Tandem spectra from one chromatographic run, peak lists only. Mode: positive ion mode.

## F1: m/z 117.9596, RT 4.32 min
|| m/e || int ||
|| 58.0650 || 100 ||
|| 59.0728 || 62 ||
|| 76.9327 || 3 ||

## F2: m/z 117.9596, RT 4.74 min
|| m/e || int ||
|| 58.0650 || 100 ||
|| 59.0728 || 64 ||
|| 76.9328 || 3 ||

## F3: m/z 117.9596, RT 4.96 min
|| m/e || int ||
|| 58.0653 || 100 ||
|| 59.0732 || 62 ||
|| 76.9332 || 3 ||

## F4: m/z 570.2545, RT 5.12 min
|| m/e || int ||
|| 94.0387 || 6 ||
|| 147.0450 || 100 ||
|| 154.9963 || 5 ||
|| 163.0405 || 6 ||
|| 196.1709 || 25 ||
|| 214.1823 || 8 ||
|| 365.9361 || 5 ||
|| 406.2109 || 13 ||

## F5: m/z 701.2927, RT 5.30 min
|| m/e || int ||
|| 98.0613 || 5 ||
|| 118.0668 || 12 ||
|| 125.0726 || 9 ||
|| 136.0777 || 79 ||
|| 146.0621 || 100 ||
|| 153.0920 || 6 ||
|| 165.0569 || 6 ||
|| 175.0892 || 7 ||
|| 182.0842 || 19 ||
|| 203.0846 || 29 ||
|| 217.1374 || 19 ||
|| 233.1323 || 22 ||
|| 239.1065 || 7 ||
|| 243.1170 || 12 ||
|| 261.1279 || 5 ||
|| 282.1176 || 6 ||
|| 362.1915 || 12 ||
|| 406.1835 || 21 ||

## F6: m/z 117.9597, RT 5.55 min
|| m/e || int ||
|| 58.0650 || 100 ||
|| 59.0728 || 61 ||
|| 76.9328 || 3 ||

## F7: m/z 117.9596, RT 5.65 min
|| m/e || int ||
|| 58.0650 || 100 ||
|| 59.0728 || 61 ||
|| 76.9328 || 3 ||

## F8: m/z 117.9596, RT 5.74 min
|| m/e || int ||
|| 58.0650 || 100 ||
|| 59.0728 || 62 ||
|| 91.0541 || 4 ||

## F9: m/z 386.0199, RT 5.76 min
|| m/e || int ||
|| 130.0651 || 12 ||
|| 131.0728 || 27 ||
|| 170.0602 || 38 ||
|| 200.9874 || 11 ||
|| 201.9951 || 32 ||
|| 203.0030 || 100 ||
|| 204.9823 || 6 ||
|| 205.0187 || 16 ||
|| 215.0035 || 18 ||
|| 216.9826 || 34 ||
|| 217.9904 || 8 ||
|| 218.9981 || 26 ||
|| 220.0061 || 10 ||
|| 221.0141 || 6 ||
|| 229.0190 || 7 ||
|| 234.9935 || 8 ||
|| 258.9933 || 29 ||
|| 277.0038 || 11 ||

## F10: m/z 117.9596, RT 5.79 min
|| m/e || int ||
|| 58.0650 || 100 ||
|| 59.0728 || 63 ||
|| 59.9301 || 2 ||
|| 76.9328 || 3 ||

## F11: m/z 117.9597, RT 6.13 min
|| m/e || int ||
|| 58.0650 || 100 ||
|| 59.0728 || 64 ||
|| 76.9328 || 2 ||

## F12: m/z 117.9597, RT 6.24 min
|| m/e || int ||
|| 58.0650 || 100 ||
|| 59.0728 || 60 ||
|| 76.9328 || 3 ||

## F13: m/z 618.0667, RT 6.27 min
|| m/e || int ||
|| 193.0862 || 28 ||
|| 194.0939 || 20 ||
|| 250.0291 || 7 ||
|| 251.0000 || 7 ||
|| 266.0247 || 25 ||
|| 308.0346 || 46 ||
|| 320.0338 || 7 ||
|| 336.0310 || 7 ||
|| 367.0269 || 28 ||
|| 382.0502 || 9 ||
|| 383.0221 || 12 ||
|| 395.0220 || 31 ||
|| 395.9908 || 10 ||
|| 410.0465 || 22 ||
|| 411.0171 || 100 ||
|| 426.0406 || 59 ||
|| 429.0242 || 9 ||
|| 444.0534 || 9 ||

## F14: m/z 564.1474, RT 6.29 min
|| m/e || int ||
|| 102.9225 || 5 ||
|| 160.0516 || 14 ||
|| 168.8859 || 5 ||
|| 187.0388 || 39 ||
|| 192.0768 || 8 ||
|| 193.0863 || 19 ||
|| 194.0938 || 100 ||
|| 205.0498 || 39 ||
|| 251.0709 || 19 ||
|| 276.9366 || 5 ||
|| 279.0661 || 20 ||
|| 283.0954 || 9 ||
|| 311.0925 || 39 ||
|| 382.4571 || 6 ||
|| 391.0465 || 5 ||
|| 397.0774 || 41 ||

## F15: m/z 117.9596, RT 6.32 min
|| m/e || int ||
|| 58.0650 || 100 ||
|| 59.0728 || 64 ||
|| 76.9328 || 3 ||

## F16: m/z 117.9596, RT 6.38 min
|| m/e || int ||
|| 58.0650 || 100 ||
|| 59.0728 || 63 ||
|| 76.9328 || 2 ||

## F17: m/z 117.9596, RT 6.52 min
|| m/e || int ||
|| 58.0649 || 100 ||
|| 59.0728 || 62 ||
|| 76.9328 || 2 ||

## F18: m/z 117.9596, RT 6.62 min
|| m/e || int ||
|| 58.0650 || 100 ||
|| 59.0728 || 60 ||
|| 76.9328 || 2 ||
|| 95.0490 || 3 ||

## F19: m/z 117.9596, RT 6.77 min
|| m/e || int ||
|| 58.0650 || 100 ||
|| 59.0728 || 62 ||
|| 95.0490 || 3 ||

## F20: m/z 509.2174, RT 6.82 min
|| m/e || int ||
|| 78.0335 || 6 ||
|| 96.0440 || 4 ||
|| 106.0283 || 100 ||
|| 107.0318 || 24 ||
|| 212.1071 || 2 ||
|| 255.1128 || 31 ||
|| 256.1161 || 29 ||

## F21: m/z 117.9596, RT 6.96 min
|| m/e || int ||
|| 58.0650 || 100 ||
|| 59.0728 || 63 ||
|| 76.9328 || 3 ||

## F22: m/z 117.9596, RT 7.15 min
|| m/e || int ||
|| 58.0649 || 100 ||
|| 59.0727 || 62 ||
|| 76.9328 || 2 ||
|| 95.0489 || 3 ||

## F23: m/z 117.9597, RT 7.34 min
|| m/e || int ||
|| 58.0650 || 100 ||
|| 59.0728 || 63 ||
|| 76.9328 || 2 ||

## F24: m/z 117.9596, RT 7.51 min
|| m/e || int ||
|| 58.0650 || 100 ||
|| 59.0728 || 61 ||
|| 76.9328 || 2 ||

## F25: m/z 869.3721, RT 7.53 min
|| m/e || int ||
|| 136.0757 || 10 ||
|| 185.0961 || 10 ||
|| 202.1226 || 100 ||
|| 248.1284 || 26 ||
|| 265.1547 || 17 ||
|| 295.1444 || 19 ||
|| 340.1654 || 28 ||
|| 344.1966 || 10 ||
|| 347.1966 || 18 ||
|| 358.1747 || 13 ||
|| 411.1938 || 24 ||
|| 430.2132 || 17 ||
|| 439.2375 || 15 ||
|| 458.2068 || 13 ||
|| 475.2339 || 18 ||
|| 503.2300 || 8 ||
|| 521.2388 || 16 ||
|| 679.2880 || 9 ||

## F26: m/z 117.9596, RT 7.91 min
|| m/e || int ||
|| 58.0649 || 100 ||
|| 59.0727 || 62 ||
|| 76.9327 || 2 ||
|| 95.0488 || 4 ||

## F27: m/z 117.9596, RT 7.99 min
|| m/e || int ||
|| 58.0650 || 100 ||
|| 59.0728 || 60 ||
|| 76.9327 || 2 ||
|| 95.0489 || 2 ||

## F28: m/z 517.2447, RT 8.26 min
|| m/e || int ||
|| 128.0458 || 5 ||
|| 250.7161 || 6 ||
|| 326.1866 || 100 ||
|| 352.1657 || 12 ||
|| 370.1767 || 11 ||

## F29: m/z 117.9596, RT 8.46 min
|| m/e || int ||
|| 58.0653 || 100 ||
|| 59.0732 || 63 ||
|| 76.9332 || 3 ||

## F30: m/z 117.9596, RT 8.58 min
|| m/e || int ||
|| 58.0649 || 100 ||
|| 59.0728 || 62 ||
|| 76.9327 || 2 ||

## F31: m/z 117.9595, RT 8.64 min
|| m/e || int ||
|| 58.0649 || 100 ||
|| 59.0727 || 61 ||
|| 76.9328 || 2 ||

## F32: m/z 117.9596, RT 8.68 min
|| m/e || int ||
|| 58.0653 || 100 ||
|| 59.0731 || 63 ||
|| 76.9332 || 2 ||

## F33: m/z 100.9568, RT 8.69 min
|| m/e || int ||
|| 58.0286 || 12 ||
|| 59.0319 || 8 ||
|| 59.0601 || 100 ||
|| 60.0441 || 32 ||

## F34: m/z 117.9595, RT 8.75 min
|| m/e || int ||
|| 58.0650 || 100 ||
|| 59.0728 || 62 ||
|| 76.9329 || 2 ||

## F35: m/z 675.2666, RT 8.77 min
|| m/e || int ||
|| 141.8383 || 5 ||
|| 282.7197 || 5 ||
|| 431.1672 || 5 ||
|| 496.1657 || 5 ||
|| 497.1859 || 13 ||
|| 498.1971 || 6 ||
|| 514.1891 || 10 ||
|| 524.1722 || 23 ||
|| 528.2000 || 8 ||
|| 529.2051 || 6 ||
|| 556.1964 || 100 ||
|| 569.2036 || 16 ||
|| 587.2086 || 7 ||
|| 597.2032 || 17 ||
|| 629.2258 || 36 ||
|| 668.3259 || 6 ||

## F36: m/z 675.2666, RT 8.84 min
|| m/e || int ||
|| 102.9908 || 7 ||
|| 141.9599 || 6 ||
|| 575.2358 || 42 ||
|| 603.2312 || 23 ||
|| 635.2595 || 100 ||
|| 637.2471 || 7 ||

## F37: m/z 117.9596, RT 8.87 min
|| m/e || int ||
|| 58.0649 || 100 ||
|| 59.0728 || 64 ||
|| 76.9327 || 2 ||

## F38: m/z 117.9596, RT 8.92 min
|| m/e || int ||
|| 58.0649 || 100 ||
|| 59.0728 || 63 ||
|| 76.9328 || 2 ||

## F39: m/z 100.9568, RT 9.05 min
|| m/e || int ||
|| 58.0286 || 12 ||
|| 59.0321 || 7 ||
|| 59.0602 || 100 ||
|| 60.0442 || 49 ||

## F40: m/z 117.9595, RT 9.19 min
|| m/e || int ||
|| 58.0649 || 100 ||
|| 59.0728 || 62 ||
|| 76.9328 || 3 ||
|| 95.0489 || 4 ||

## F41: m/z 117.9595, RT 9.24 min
|| m/e || int ||
|| 58.0650 || 100 ||
|| 59.0728 || 61 ||
|| 76.9328 || 2 ||

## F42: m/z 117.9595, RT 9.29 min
|| m/e || int ||
|| 58.0649 || 100 ||
|| 59.0728 || 63 ||
|| 76.9328 || 2 ||

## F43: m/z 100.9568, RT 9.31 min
|| m/e || int ||
|| 55.0544 || 7 ||
|| 58.0289 || 9 ||
|| 59.0605 || 100 ||
|| 60.0445 || 38 ||

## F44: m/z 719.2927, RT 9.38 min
|| m/e || int ||
|| 512.1796 || 16 ||
|| 513.1851 || 98 ||
|| 514.1908 || 9 ||
|| 523.1723 || 22 ||
|| 541.2172 || 22 ||
|| 555.1976 || 42 ||
|| 572.1948 || 11 ||
|| 573.2070 || 12 ||
|| 601.2412 || 9 ||
|| 613.2382 || 34 ||
|| 614.2487 || 52 ||
|| 615.2529 || 21 ||
|| 625.2386 || 9 ||
|| 642.2789 || 31 ||
|| 646.2324 || 14 ||
|| 673.2621 || 79 ||
|| 674.2690 || 100 ||
|| 701.2932 || 68 ||

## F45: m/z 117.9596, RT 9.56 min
|| m/e || int ||
|| 58.0649 || 100 ||
|| 59.0727 || 62 ||
|| 76.9327 || 2 ||

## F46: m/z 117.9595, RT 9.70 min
|| m/e || int ||
|| 58.0653 || 100 ||
|| 59.0732 || 63 ||
|| 76.9332 || 3 ||
|| 95.0496 || 4 ||

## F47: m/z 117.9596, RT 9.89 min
|| m/e || int ||
|| 58.0649 || 100 ||
|| 59.0728 || 60 ||
|| 76.9327 || 2 ||

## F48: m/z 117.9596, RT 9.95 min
|| m/e || int ||
|| 58.0649 || 100 ||
|| 59.0727 || 61 ||
|| 76.9327 || 2 ||

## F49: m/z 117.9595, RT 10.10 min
|| m/e || int ||
|| 58.0649 || 100 ||
|| 59.0728 || 63 ||
|| 76.9328 || 3 ||

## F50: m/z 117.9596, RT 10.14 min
|| m/e || int ||
|| 58.0650 || 100 ||
|| 59.0728 || 62 ||
|| 76.9328 || 2 ||

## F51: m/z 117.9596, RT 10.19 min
|| m/e || int ||
|| 58.0649 || 100 ||
|| 59.0728 || 62 ||
|| 76.9327 || 2 ||
|| 95.0490 || 2 ||

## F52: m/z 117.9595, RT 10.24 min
|| m/e || int ||
|| 58.0649 || 100 ||
|| 59.0728 || 62 ||
|| 76.9328 || 2 ||
|| 95.0488 || 2 ||

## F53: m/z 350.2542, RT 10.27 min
|| m/e || int ||
|| 87.0622 || 23 ||
|| 91.0204 || 12 ||
|| 103.0929 || 6 ||
|| 105.0728 || 55 ||
|| 107.0520 || 8 ||
|| 109.0315 || 14 ||
|| 115.0936 || 85 ||
|| 133.1041 || 100 ||
|| 135.0833 || 23 ||
|| 143.0885 || 46 ||
|| 156.1203 || 8 ||
|| 160.9456 || 5 ||
|| 171.1199 || 42 ||
|| 183.0315 || 6 ||

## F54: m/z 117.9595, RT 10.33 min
|| m/e || int ||
|| 58.0649 || 100 ||
|| 59.0727 || 62 ||
|| 76.9328 || 2 ||

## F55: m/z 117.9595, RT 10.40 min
|| m/e || int ||
|| 58.0653 || 100 ||
|| 59.0732 || 61 ||
|| 76.9333 || 2 ||

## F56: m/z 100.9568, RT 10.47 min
|| m/e || int ||
|| 58.0285 || 7 ||
|| 59.0320 || 3 ||
|| 59.0602 || 100 ||
|| 60.0442 || 30 ||

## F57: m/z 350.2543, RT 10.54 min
|| m/e || int ||
|| 61.0101 || 4 ||
|| 77.0414 || 4 ||
|| 83.1155 || 4 ||
|| 87.0623 || 21 ||
|| 91.0209 || 13 ||
|| 92.9640 || 4 ||
|| 105.0729 || 47 ||
|| 107.0523 || 9 ||
|| 109.0313 || 14 ||
|| 115.0937 || 81 ||
|| 117.0729 || 6 ||
|| 133.1044 || 100 ||
|| 135.0834 || 22 ||
|| 143.0887 || 48 ||
|| 156.1204 || 6 ||
|| 171.1205 || 37 ||

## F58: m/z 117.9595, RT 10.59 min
|| m/e || int ||
|| 58.0650 || 100 ||
|| 59.0728 || 60 ||
|| 76.9328 || 2 ||
|| 95.0489 || 3 ||

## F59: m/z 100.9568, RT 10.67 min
|| m/e || int ||
|| 58.0287 || 6 ||
|| 59.0602 || 100 ||
|| 60.0442 || 26 ||

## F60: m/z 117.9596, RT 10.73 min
|| m/e || int ||
|| 58.0649 || 100 ||
|| 59.0728 || 61 ||
|| 76.9328 || 2 ||
|| 95.0490 || 2 ||

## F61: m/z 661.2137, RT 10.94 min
|| m/e || int ||
|| 400.1550 || 3 ||
|| 429.1924 || 16 ||
|| 457.1869 || 5 ||
|| 473.1815 || 14 ||
|| 483.1689 || 6 ||
|| 501.1774 || 25 ||
|| 502.2117 || 9 ||
|| 527.1561 || 9 ||
|| 529.2084 || 7 ||
|| 530.2161 || 28 ||
|| 539.1920 || 39 ||
|| 540.1945 || 11 ||
|| 546.2107 || 11 ||
|| 557.2023 || 32 ||
|| 573.1956 || 4 ||
|| 574.2054 || 100 ||
|| 615.2076 || 26 ||
|| 643.2001 || 5 ||

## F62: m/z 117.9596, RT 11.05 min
|| m/e || int ||
|| 58.0649 || 100 ||
|| 59.0728 || 60 ||
|| 76.9327 || 3 ||

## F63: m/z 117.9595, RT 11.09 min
|| m/e || int ||
|| 58.0649 || 100 ||
|| 59.0728 || 63 ||
|| 76.9328 || 2 ||
|| 95.0489 || 2 ||

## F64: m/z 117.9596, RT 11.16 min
|| m/e || int ||
|| 58.0649 || 100 ||
|| 59.0728 || 62 ||
|| 76.9328 || 3 ||
|| 95.0489 || 3 ||

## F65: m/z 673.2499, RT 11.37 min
|| m/e || int ||
|| 478.1994 || 7 ||
|| 479.2091 || 21 ||
|| 489.2292 || 15 ||
|| 505.2195 || 10 ||
|| 507.1992 || 9 ||
|| 508.2076 || 6 ||
|| 522.2234 || 7 ||
|| 535.1984 || 9 ||
|| 539.2300 || 9 ||
|| 549.2174 || 12 ||
|| 550.2227 || 100 ||
|| 550.3085 || 8 ||
|| 551.2314 || 7 ||
|| 567.2239 || 8 ||
|| 577.2115 || 7 ||
|| 595.2189 || 9 ||
|| 623.2141 || 7 ||
|| 637.2311 || 24 ||

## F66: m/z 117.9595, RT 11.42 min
|| m/e || int ||
|| 58.0649 || 100 ||
|| 59.0727 || 63 ||
|| 76.9327 || 3 ||
|| 95.0488 || 2 ||

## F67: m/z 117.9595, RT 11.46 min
|| m/e || int ||
|| 58.0653 || 100 ||
|| 59.0731 || 61 ||
|| 95.0496 || 2 ||

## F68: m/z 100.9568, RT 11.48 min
|| m/e || int ||
|| 55.8952 || 2 ||
|| 58.0286 || 4 ||
|| 59.0602 || 100 ||
|| 60.0442 || 27 ||

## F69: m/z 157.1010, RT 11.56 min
|| m/e || int ||
|| 57.9346 || 11 ||
|| 74.9373 || 100 ||
|| 92.9478 || 44 ||
|| 98.9612 || 3 ||
|| 115.9639 || 18 ||
|| 116.9717 || 2 ||
|| 142.0777 || 2 ||

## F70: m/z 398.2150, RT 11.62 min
|| m/e || int ||
|| 81.0188 || 100 ||
|| 94.0267 || 28 ||
|| 108.0425 || 9 ||
|| 115.9644 || 9 ||
|| 122.0579 || 5 ||
|| 136.0740 || 13 ||
|| 150.0899 || 21 ||
|| 164.1052 || 5 ||
|| 165.1135 || 3 ||
|| 192.1006 || 9 ||
|| 194.1164 || 41 ||
|| 210.1111 || 8 ||
|| 236.1270 || 4 ||
|| 267.2303 || 3 ||
|| 286.7064 || 3 ||
|| 322.8193 || 3 ||

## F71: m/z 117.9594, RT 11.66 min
|| m/e || int ||
|| 58.0649 || 100 ||
|| 59.0727 || 63 ||
|| 76.9327 || 2 ||
|| 95.0489 || 4 ||

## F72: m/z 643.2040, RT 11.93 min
|| m/e || int ||
|| 213.9269 || 6 ||
|| 527.1578 || 51 ||
|| 539.1940 || 100 ||
|| 615.2111 || 59 ||
|| 643.2088 || 11 ||

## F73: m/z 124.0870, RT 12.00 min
|| m/e || int ||
|| 80.0496 || 11 ||
|| 81.0704 || 6 ||
|| 83.0607 || 33 ||
|| 96.0450 || 10 ||
|| 124.0875 || 100 ||

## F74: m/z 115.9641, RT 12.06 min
|| m/e || int ||
|| 58.0650 || 100 ||
|| 59.0729 || 62 ||
|| 95.0490 || 3 ||

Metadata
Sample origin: Piper
Mass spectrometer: Orbitrap ID-X
Preparation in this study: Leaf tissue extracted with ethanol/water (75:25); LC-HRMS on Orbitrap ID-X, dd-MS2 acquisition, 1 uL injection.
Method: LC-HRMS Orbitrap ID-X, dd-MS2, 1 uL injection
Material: leaf
Extract: ethanol/water 75:25
Data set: Piper Plants LC-HRMS Screening
